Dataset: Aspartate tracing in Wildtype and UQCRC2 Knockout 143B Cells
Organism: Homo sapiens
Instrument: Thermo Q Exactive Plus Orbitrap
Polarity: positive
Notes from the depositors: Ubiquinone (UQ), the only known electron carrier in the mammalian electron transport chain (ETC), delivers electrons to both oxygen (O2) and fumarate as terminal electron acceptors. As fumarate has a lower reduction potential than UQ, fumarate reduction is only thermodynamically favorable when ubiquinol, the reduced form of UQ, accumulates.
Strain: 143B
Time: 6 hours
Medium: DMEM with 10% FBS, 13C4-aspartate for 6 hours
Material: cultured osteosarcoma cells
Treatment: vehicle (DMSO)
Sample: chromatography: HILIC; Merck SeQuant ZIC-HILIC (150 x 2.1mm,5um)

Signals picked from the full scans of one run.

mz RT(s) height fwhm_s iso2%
165.102 64 4.0e4 54 -
124.039 64 3.4e4 26 -
308.091 64 3.3e4 22 -
134.071 64 3.2e4 22 -
196.118 64 3.1e4 13 -
560.470 64 2.9e4 16 -
256.175 66 4.8e4 39 -
107.086 66 4.3e4 61 -
148.076 66 4.2e4 41 -
716.435 66 4.2e4 41 -
115.112 66 3.8e4 35 -
304.300 66 3.6e4 22 -
206.190 66 3.4e4 7 -
262.180 66 3.2e4 12 -
89.073 66 3.2e4 22 -
257.164 66 3.1e4 15 -
904.829 66 3.1e4 10 -
148.097 66 3.1e4 28 -
295.226 66 2.9e4 13 -
268.175 66 2.9e4 13 -
232.190 66 2.9e4 9 -
452.279 67 4.4e4 16 -
152.100 67 4.2e4 76 -
396.331 67 4.0e4 18 -
148.133 67 3.6e4 31 -
304.175 67 3.3e4 44 -
132.065 67 3.3e4 20 -
134.096 67 2.8e4 18 -
352.182 69 1.4e5 9 -
408.243 69 5.1e4 10 -
99.092 69 4.5e4 16 -
332.331 69 4.1e4 44 -
193.159 69 3.8e4 10 -
394.189 69 3.7e4 20 -
85.077 69 3.6e4 10 -
212.081 69 3.4e4 18 -
163.123 69 2.9e4 16 -
104.037 70 3.6e4 51 -
164.136 70 3.1e4 10 -
214.180 70 2.8e4 26 -
236.073 70 2.4e4 9 -
213.123 72 4.5e4 22 -
128.954 72 3.7e4 12 -
660.487 72 2.8e4 13 -
220.133 73 3.6e4 28 -
132.166 73 3.4e4 10 -
165.091 73 2.9e4 13 -
157.097 73 2.8e4 13 -
184.133 73 2.8e4 25 -
130.155 74 5.3e4 10 -
251.185 74 4.1e4 38 -
149.013 74 3.9e4 44 -
672.409 74 3.6e4 28 -
242.175 74 2.8e4 12 -
139.050 76 5.2e4 53 -
106.086 76 3.5e4 9 -
192.102 76 3.3e4 10 -
198.149 76 2.9e4 10 -
423.182 77 5.2e4 58 -
445.164 77 4.9e4 20 -
168.123 77 4.5e4 71 -
131.156 77 4.3e4 13 -
235.080 77 4.2e4 54 -
208.133 77 4.2e4 71 -
76.076 77 3.8e4 9 -
98.072 77 3.3e4 13 -
587.365 77 2.8e4 6 -
145.985 79 1.2e5 10 -
130.154 79 7.3e4 19 -
270.214 79 3.4e4 45 -
103.956 80 1.4e5 10 -
74.099 82 7.5e4 13 -
171.157 82 5.4e4 6 -
385.273 83 3.0e5 7 -
344.423 83 6.3e4 7 -
625.518 85 3.9e5 9 -
538.519 85 3.8e5 9 -
902.574 85 3.3e5 7 -
520.508 85 3.3e5 9 -
838.558 85 2.9e5 9 -
577.519 85 2.7e5 7 -
339.289 85 2.4e5 10 -
836.543 85 2.3e5 6 -
369.351 85 2.0e5 20 -
887.561 85 1.9e5 7 -
536.504 85 1.8e5 7 -
762.529 85 1.7e5 7 -
885.547 85 1.7e5 9 -
840.573 85 1.6e5 10 -
334.478 85 1.6e5 6 -
788.546 85 1.6e5 9 -
313.273 85 1.5e5 9 -
518.493 85 1.4e5 7 -
603.534 85 1.4e5 9 -
599.503 85 1.4e5 7 -
812.545 85 1.1e5 7 -
814.559 85 9.5e4 9 -
700.571 85 9.1e4 6 -
575.503 85 8.3e4 6 -
504.323 86 2.2e5 13 -
81.394 86 2.1e5 12 -
84.284 86 1.9e5 7 -
878.569 86 1.7e5 13 -
157.170 86 1.7e5 9 -
464.373 86 1.6e5 7 -
86.951 86 1.5e5 6 -
764.521 86 1.5e5 10 -
350.206 86 1.4e5 10 -
87.398 86 1.3e5 26 -
245.165 86 1.3e5 14 -
475.297 86 1.2e5 9 -
852.554 86 1.0e5 7 -
487.297 86 1.0e5 6 -
334.729 86 9.8e4 10 -
121.029 86 9.1e4 7 -
492.323 86 8.7e4 7 -
531.407 86 8.2e4 6 -
842.587 86 7.2e4 7 -
754.537 88 3.8e5 13 -
748.526 88 3.4e5 13 -
792.552 88 3.3e5 13 -
89.842 88 3.2e5 7 -
880.584 88 2.9e5 9 -
680.480 88 2.8e5 9 -
778.536 88 2.7e5 10 -
740.521 88 2.7e5 10 -
89.618 88 2.0e5 7 -
300.199 88 1.9e5 9 -
820.582 88 1.6e5 12 -
742.536 88 1.5e5 13 -
790.535 88 1.4e5 10 -
776.555 88 1.4e5 16 -
478.352 88 1.3e5 9 -
738.542 88 9.7e4 10 -
722.510 88 9.6e4 7 -
794.567 89 4.0e5 13 -
752.557 89 3.6e5 19 27
770.564 89 3.3e5 16 -
678.506 89 2.7e5 14 -
86.952 89 2.7e5 10 -
790.571 89 2.6e5 14 -
882.598 89 2.1e5 10 -
798.597 89 2.1e5 19 -
84.507 89 2.0e5 7 -
764.557 89 2.0e5 7 -
84.396 89 1.7e5 9 -
861.618 89 1.7e5 14 -
664.527 89 1.7e5 14 -
431.384 89 1.4e5 10 -
884.613 89 1.4e5 14 -
89.954 89 1.4e5 13 -
716.522 89 1.3e5 13 -
87.063 89 1.2e5 6 -
728.521 89 1.2e5 13 -
92.509 89 1.2e5 10 -
818.568 89 1.2e5 13 -
89.730 89 1.0e5 9 -
886.629 89 1.0e5 13 -
92.733 89 9.6e4 13 -
693.526 89 7.4e4 10 -
796.582 90 3.7e5 16 -
701.558 90 3.4e5 19 -
742.573 90 2.7e5 17 -
87.511 90 1.9e5 7 -
740.556 90 7.4e4 12 -
88.065 90 6.7e4 10 -
84.285 92 4.0e5 14 -
818.604 92 3.7e5 16 -
716.558 92 3.1e5 19 -
675.542 92 2.7e5 17 -
87.176 92 2.2e5 17 -
778.573 92 2.0e5 19 -
81.506 92 1.8e5 16 -
90.066 92 1.8e5 9 -
822.597 92 1.5e5 14 -
85.842 92 5.1e4 9 -
421.317 93 3.3e5 23 -
862.630 93 3.1e5 22 -
860.614 93 3.0e5 14 -
690.541 93 2.2e5 19 -
780.588 93 2.1e5 19 -
782.602 93 1.8e5 22 -
78.174 93 1.7e5 13 -
692.522 93 1.7e5 14 -
78.504 93 1.6e5 9 -
85.398 93 1.3e5 17 -
799.602 93 1.2e5 17 -
322.193 93 1.1e5 14 -
87.287 93 1.0e5 13 -
90.177 93 9.1e4 9 -
88.289 93 9.1e4 6 -
505.411 93 9.0e4 14 -
82.952 93 8.9e4 12 -
816.587 93 8.4e4 10 -
888.645 93 7.2e4 17 -
79.841 93 6.8e4 16 -
171.100 93 6.7e4 19 -
92.957 93 6.6e4 12 -
78.615 93 6.4e4 10 -
800.614 95 3.1e5 22 -
449.348 95 2.6e5 26 -
689.558 95 1.5e5 17 -
190.144 95 1.1e5 19 -
824.612 95 1.1e5 16 -
125.000 95 1.0e5 23 -
730.572 95 9.8e4 16 -
761.659 95 9.2e4 19 -
81.730 95 7.6e4 7 -
82.732 95 6.3e4 12 -
227.154 95 4.9e4 13 -
732.586 96 2.5e5 22 -
81.618 96 1.9e5 10 -
84.732 96 1.3e5 10 -
87.623 96 8.6e4 6 -
890.660 96 8.6e4 19 -
88.112 96 5.5e4 14 -
771.607 98 3.8e5 22 -
84.507 98 3.5e5 14 -
82.956 98 1.8e5 12 -
78.174 98 1.6e5 14 -
758.601 98 1.2e5 16 -
676.546 98 8.9e4 20 -
90.178 98 7.4e4 7 -
78.286 98 6.6e4 13 -
756.588 98 6.2e4 9 -
113.071 98 5.4e4 17 -
864.645 99 2.7e5 25 -
348.201 99 1.8e5 19 -
760.656 99 1.6e5 20 -
729.590 99 8.5e4 13 -
734.600 99 7.7e4 23 -
798.631 101 2.9e5 25 -
81.618 101 1.9e5 12 -
332.206 101 1.7e5 17 -
243.684 101 1.7e5 22 -
731.605 101 1.5e5 20 -
84.732 101 1.2e5 10 -
87.623 101 1.2e5 20 -
343.199 101 1.1e5 20 -
88.513 101 7.3e4 10 -
82.952 101 7.1e4 10 -
474.233 101 6.6e4 9 -
848.651 101 6.6e4 19 -
480.344 101 6.4e4 16 -
98.097 101 6.1e4 73 -
80.065 101 5.4e4 10 -
304.175 102 3.6e5 19 -
416.227 102 3.2e5 14 -
824.650 102 3.0e5 27 -
801.619 102 1.5e5 23 -
760.641 102 1.3e5 13 -
287.149 102 1.1e5 17 -
83.067 102 9.1e4 25 -
850.666 102 8.9e4 23 -
774.635 103 3.7e5 38 -
524.371 103 3.6e5 32 -
157.079 103 3.6e5 17 -
185.111 103 3.2e5 17 -
522.355 103 3.2e5 26 -
811.665 103 2.6e5 27 -
733.590 103 1.4e5 22 -
359.164 103 8.5e4 13 -
841.647 103 7.6e4 9 -
118.123 103 6.9e4 12 -
809.650 103 6.3e4 7 -
288.253 103 6.0e4 12 -
167.107 103 5.7e4 60 -
258.196 105 1.5e5 9 -
153.138 105 1.1e5 10 -
290.142 105 9.7e4 10 -
544.340 105 9.3e4 16 -
267.195 105 9.1e4 16 -
544.457 105 5.8e4 7 -
135.117 105 5.7e4 25 -
112.076 105 5.5e4 20 -
429.278 105 4.4e4 7 -
159.065 106 1.6e5 12 -
295.227 106 5.6e4 9 -
785.650 108 1.2e5 30 -
192.138 108 8.4e4 71 -
758.221 108 8.2e4 81 -
367.132 108 7.9e4 7 -
228.136 108 7.7e4 7 -
277.200 108 7.4e4 76 -
181.122 108 6.6e4 45 -
172.169 109 3.4e5 17 -
255.159 109 2.6e5 12 -
749.620 109 1.6e5 32 -
482.360 109 9.3e4 26 -
137.096 109 8.0e4 36 -
842.659 109 5.8e4 19 -
151.112 109 5.7e4 26 -
100.989 109 5.2e4 6 -
300.216 111 2.3e5 13 -
331.204 111 2.2e5 13 -
174.131 111 1.9e5 12 -
97.065 111 1.4e5 38 -
467.136 111 1.1e5 6 -
195.138 111 1.0e5 19 -
219.122 111 1.0e5 9 -
271.177 111 8.5e4 17 -
272.131 112 2.7e5 10 -
426.269 112 1.8e5 12 -
228.196 112 1.8e5 28 -
576.156 112 1.2e5 6 -
536.165 112 6.4e4 64 -
206.067 112 6.1e4 65 -
139.135 114 1.2e5 14 -
111.081 114 8.8e4 25 -
115.075 114 7.6e4 29 -
799.668 114 6.7e4 32 -
476.306 115 2.5e5 13 -
352.232 115 2.0e5 13 -
434.210 115 1.5e5 9 -
520.333 115 1.3e5 17 -
141.091 115 1.3e5 80 -
300.289 115 1.3e5 33 -
422.174 115 1.1e5 9 -
307.111 115 1.1e5 6 -
207.095 115 1.1e5 15 -
787.664 115 9.2e4 35 -
163.075 115 9.1e4 80 -
410.274 115 9.0e4 14 -
139.112 115 8.3e4 35 -
169.086 115 8.0e4 43 -
290.269 115 7.6e4 16 -
107.086 115 7.6e4 36 -
422.274 115 7.5e4 14 -
564.358 115 7.3e4 14 -
125.096 115 6.9e4 17 -
368.227 115 6.8e4 9 -
99.044 115 6.4e4 16 -
109.065 115 6.2e4 42 -
86.006 115 5.2e4 57 -
190.126 115 4.9e4 10 -
508.376 115 4.9e4 13 -
123.080 116 3.5e5 25 -
95.086 116 1.7e5 52 -
775.638 116 1.5e5 39 -
282.279 116 1.0e5 45 -
364.233 116 9.9e4 12 -
121.101 116 9.4e4 36 -
306.191 116 8.8e4 10 -
155.106 116 8.3e4 58 -
139.075 116 7.4e4 39 -
816.700 116 7.0e4 39 -
123.117 116 7.0e4 42 -
366.248 116 6.7e4 9 -
146.081 116 4.4e4 7 -
360.201 118 3.6e5 10 -
432.280 118 2.9e5 15 -
230.248 118 2.6e5 19 -
286.165 118 7.8e4 16 -
272.258 118 6.1e4 20 -
209.153 118 6.1e4 22 -
165.091 118 5.9e4 20 -
176.143 118 5.2e4 13 -
180.102 119 3.3e5 13 -
120.081 119 2.3e5 12 -
343.295 119 2.1e5 19 -
287.080 119 1.7e5 10 -
198.185 119 1.5e5 12 -
273.091 119 1.3e5 20 -
150.091 119 7.4e4 35 -
371.227 119 7.1e4 12 -
200.164 119 6.3e4 57 -
182.118 119 5.0e4 52 -
335.279 119 4.6e4 16 -
388.253 121 3.7e5 13 -
309.126 121 2.9e5 10 -
221.169 121 1.4e5 23 -
180.174 121 1.2e5 7 -
146.117 121 1.1e5 13 -
208.169 121 1.0e5 10 -
274.274 121 8.6e4 29 -
183.101 121 7.9e4 57 -
128.143 121 5.8e4 12 -
180.138 121 5.1e4 48 -
158.117 121 4.9e4 15 -
157.079 122 3.3e5 7 -
289.248 122 1.6e5 10 -
280.096 122 1.0e5 20 -
256.169 122 8.8e4 17 -
245.165 122 8.4e4 10 -
137.107 122 8.1e4 16 -
136.112 122 7.1e4 71 -
167.154 122 6.5e4 28 -
203.121 122 6.0e4 10 -
318.191 122 5.7e4 17 -
185.111 124 3.9e5 7 -
133.076 124 3.4e5 6 -
103.956 124 2.3e5 6 -
213.138 124 2.3e5 7 -
145.985 124 2.0e5 9 -
327.201 124 1.9e5 10 -
156.138 124 1.9e5 16 -
170.165 124 1.6e5 15 -
129.139 124 1.5e5 6 -
164.074 124 1.5e5 10 -
197.165 124 1.2e5 19 -
